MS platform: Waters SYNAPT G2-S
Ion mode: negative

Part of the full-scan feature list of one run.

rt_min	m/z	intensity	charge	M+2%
11.56	393.106	2.1e2	-	-
11.58	399.192	4.0e2	-	-
11.58	377.141	2.2e2	-	-
11.59	441.253	1.7e3	1	-
11.63	171.958	2.2e2	-	-
11.70	485.279	9.2e2	1	-
11.71	465.305	3.0e2	-	-
11.74	529.306	6.7e2	1	-
11.74	836.582	4.2e2	-	-
11.74	135.971	3.6e2	-	-
11.74	209.080	2.7e2	-	-
11.74	283.989	2.7e2	-	-
11.74	310.176	2.2e2	-	-
11.76	367.216	6.2e2	-	-
11.76	573.333	4.1e2	-	-
11.76	411.349	3.1e2	-	-
11.76	228.980	2.3e2	-	-
11.76	617.361	2.1e2	-	-
11.78	379.157	6.6e2	-	-
11.78	109.934	3.8e2	-	-
11.78	422.980	3.5e2	-	-
11.79	191.950	3.5e2	-	-
11.81	525.038	3.0e2	-	-
11.81	333.008	2.8e2	-	-
11.85	205.968	3.6e2	-	-
11.88	280.975	3.0e2	-	-
11.88	837.588	2.6e2	-	-
11.88	183.012	2.4e2	-	-
11.93	391.226	4.3e2	-	-
11.93	306.921	2.8e2	-	-
11.94	269.046	2.1e2	-	-
11.96	248.962	4.1e2	-	-
11.96	411.241	3.9e2	-	-
11.99	405.194	3.3e2	-	-
12.01	307.195	1.2e3	1	-
12.03	349.000	2.1e2	-	-
12.05	131.036	3.1e2	-	-
12.05	320.039	2.7e2	-	-
12.05	157.012	2.6e2	-	-
12.05	218.986	2.5e2	-	-
12.06	205.013	3.4e2	-	-
12.06	157.051	2.4e2	-	-
12.11	353.201	4.7e2	-	-
12.11	353.145	4.2e2	-	-
12.11	695.553	4.1e2	1	-
12.11	296.946	2.8e2	-	-
12.11	455.269	2.4e2	-	-
12.11	332.922	2.3e2	-	-
12.13	248.959	3.0e2	-	-
12.13	155.036	2.1e2	-	-
12.13	129.975	2.1e2	-	-
12.14	165.978	2.9e2	-	-
12.18	143.035	2.2e2	-	-
12.19	333.006	2.6e2	-	-
12.19	337.037	2.3e2	-	-
12.19	438.979	2.1e2	-	-
12.25	381.232	2.6e3	1	-
12.25	121.029	2.3e2	-	-
12.25	449.220	2.2e2	-	-
12.29	168.002	3.3e2	-	-
12.33	266.148	2.6e2	-	-
12.33	159.067	2.2e2	-	-
12.34	183.951	2.3e2	-	-
12.36	183.008	2.1e2	-	-
12.38	322.046	2.1e2	-	-
12.39	393.172	5.1e2	-	-
12.39	145.051	2.6e2	-	-
12.41	131.037	3.4e2	-	-
12.41	200.998	2.5e2	-	-
12.43	148.052	2.4e2	-	-
12.45	470.945	2.1e2	-	-
12.47	180.972	2.9e2	-	-
12.47	353.145	2.2e2	-	-
12.49	425.259	1.1e3	-	-
12.49	351.221	3.4e2	-	-
12.49	171.958	2.7e2	-	-
12.49	397.226	2.2e2	-	-
12.51	165.980	3.0e2	-	-
12.53	321.211	1.7e3	-	-
12.53	267.146	2.5e2	-	-
12.54	187.097	3.0e2	-	-
12.54	426.262	2.9e2	-	-
12.56	337.042	2.8e2	-	-
12.58	425.365	8.3e2	-	-
12.58	322.215	3.5e2	-	-
12.61	320.037	2.7e2	-	-
12.66	349.206	5.2e2	-	-
12.66	283.987	2.3e2	-	-
12.67	469.285	2.9e2	-	-
12.67	297.153	2.7e2	-	-
12.67	362.238	2.6e2	-	-
12.67	695.549	2.6e2	-	-
12.69	205.978	3.5e2	-	-
12.69	423.984	2.4e2	-	-
12.73	173.997	3.4e2	-	-
12.73	332.923	2.1e2	-	-
12.74	208.990	2.3e2	-	-
12.74	174.078	2.2e2	-	-
12.76	200.989	4.3e2	-	-
12.78	218.994	2.5e2	-	-
12.81	155.037	2.2e2	-	-
12.81	336.910	2.0e2	-	-
12.84	513.309	2.5e2	-	-
12.86	316.950	2.5e2	-	-
12.87	147.067	3.9e2	-	-
12.87	353.143	2.5e2	-	-
12.87	306.919	2.1e2	-	-
12.89	151.012	3.6e2	-	-
12.89	183.950	2.5e2	-	-
12.93	187.096	3.6e2	-	-
12.94	407.188	2.4e2	-	-
12.94	336.031	2.4e2	-	-
12.96	340.204	4.4e2	-	-
13.04	134.036	2.8e2	-	-
13.04	124.051	2.3e2	-	-
13.06	205.966	5.2e2	-	-
13.06	365.237	4.2e2	-	-
13.06	106.040	4.1e2	-	-
13.06	145.051	2.8e2	-	-
13.06	209.028	2.4e2	-	-
13.07	130.040	7.6e2	-	-
13.07	131.036	4.4e2	-	-
13.09	189.039	7.8e2	-	-
13.09	439.381	3.7e2	-	-
13.09	124.944	3.4e2	-	-
13.09	116.025	2.2e2	-	-
13.11	133.051	3.8e2	-	-
13.11	231.012	2.2e2	-	-
13.14	120.056	5.2e2	-	-
13.16	356.160	2.4e2	-	-
13.18	172.062	2.9e2	-	-
13.18	307.191	2.2e2	-	-
13.18	158.046	2.2e2	-	-
13.22	481.424	2.8e2	-	-
13.22	336.033	2.4e2	-	-
13.24	215.992	1.0e3	-	-
13.27	339.200	2.3e3	-	-
13.27	124.944	3.0e2	-	-
13.27	337.204	3.0e2	-	-
13.27	279.163	2.9e2	-	-
13.27	397.227	2.1e2	-	-
13.29	100.933	4.9e2	-	-
13.29	191.950	2.6e2	-	-
13.29	377.244	2.5e2	-	-
13.31	218.996	3.9e3	-	-
13.31	165.999	3.9e3	-	-
13.31	160.018	3.5e3	2	-
13.31	349.002	3.5e3	-	-
13.31	383.080	3.4e3	-	-
13.31	199.007	2.9e3	-	-
13.31	204.980	2.7e3	-	-
13.31	416.994	2.7e3	-	-
13.31	215.001	2.7e3	-	-
13.31	335.022	2.6e3	-	-
13.31	333.007	2.2e3	-	-
13.31	231.014	2.0e3	-	-
13.31	258.991	1.9e3	1	-
13.31	377.070	1.9e3	-	-
13.31	208.992	1.8e3	-	-
13.31	306.919	1.8e3	-	-
13.31	206.985	1.8e3	-	-
13.31	252.041	1.7e3	-	-
13.31	367.012	1.7e3	-	-
13.31	183.002	1.6e3	-	-
13.31	176.012	1.6e3	-	-
13.31	269.044	1.6e3	-	-
13.31	228.009	1.5e3	-	-
13.31	121.029	1.5e3	-	-
13.31	369.026	1.4e3	-	-
13.31	167.007	1.4e3	-	-
13.31	351.053	1.3e3	-	-
13.31	485.019	1.2e3	-	-
13.31	222.980	1.1e3	-	-
13.31	351.017	1.0e3	-	-
13.31	436.962	8.9e2	-	-
13.31	280.973	8.1e2	-	-
13.31	119.049	8.1e2	-	-
13.31	201.992	7.8e2	-	-
13.31	343.024	7.8e2	-	-
13.31	500.993	7.6e2	-	-
13.31	283.986	7.2e2	-	-
13.31	450.941	7.2e2	-	-
13.31	395.007	7.1e2	-	-
13.31	409.058	6.8e2	-	-
13.31	529.066	6.5e2	-	-
13.31	466.914	6.0e2	-	-
13.31	204.029	6.0e2	-	-
13.31	450.918	5.8e2	-	-
13.31	223.987	5.7e2	-	-
13.31	221.974	5.7e2	-	-
13.31	184.011	4.8e2	-	-
13.31	149.993	4.7e2	-	-
13.31	135.970	4.5e2	-	-
13.31	378.010	4.0e2	-	-
13.31	168.989	4.0e2	-	-
13.31	297.005	3.5e2	-	-
13.31	266.151	3.2e2	-	-
13.31	144.923	3.1e2	-	-
13.31	370.961	3.0e2	-	-
13.33	305.967	8.8e2	-	-
